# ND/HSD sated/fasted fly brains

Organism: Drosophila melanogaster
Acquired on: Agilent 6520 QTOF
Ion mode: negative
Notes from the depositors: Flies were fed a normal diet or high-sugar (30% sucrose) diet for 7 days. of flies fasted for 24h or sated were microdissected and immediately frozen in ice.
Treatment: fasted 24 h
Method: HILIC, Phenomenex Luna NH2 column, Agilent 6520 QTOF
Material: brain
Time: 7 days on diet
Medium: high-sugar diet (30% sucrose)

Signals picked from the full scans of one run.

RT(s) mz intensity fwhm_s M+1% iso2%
1468 270.929 9.1e2 10 - -
1468 150.938 8.8e2 23 - -
1469 353.857 1.2e3 96 - -
1469 502.835 9.6e2 56 - -
1469 492.800 6.5e2 51 - -
1470 272.879 8.8e2 5 - -
1470 332.889 8.4e2 18 - -
1470 306.077 6.7e2 32 - -
1471 726.784 7.1e2 7 - -
1472 176.931 1.3e3 17 - -
1472 637.786 1.0e3 221 - -
1472 276.927 8.2e2 7 - -
1473 538.810 6.5e2 12 - -
1474 596.812 1.4e3 8 - -
1474 319.886 7.1e2 44 - -
1474 271.879 7.0e2 52 - -
1475 157.122 9.9e2 24 - -
1475 604.808 6.7e2 12 - -
1475 337.059 6.5e2 17 - -
1475 698.760 6.4e2 23 - -
1476 254.958 8.2e2 14 - -
1477 354.856 1.2e3 33 - -
1477 623.822 8.9e2 98 - -
1477 168.963 8.3e2 46 - -
1477 254.953 7.8e2 21 - -
1477 390.868 7.6e2 21 - -
1477 176.979 7.3e2 18 - -
1477 484.874 6.3e2 14 - -
1478 358.880 1.5e3 168 - -
1478 254.908 1.3e3 10 - -
1478 373.857 6.5e2 6 - -
1479 478.841 8.0e2 12 - -
1479 332.884 7.1e2 8 - -
1479 550.768 6.3e2 41 - -
1480 372.863 1.5e3 31 - -
1480 330.845 8.0e2 10 - -
1480 551.813 7.9e2 67 - -
1480 348.858 7.6e2 16 - -
1480 150.938 6.9e2 6 - -
1480 208.067 6.7e2 22 - -
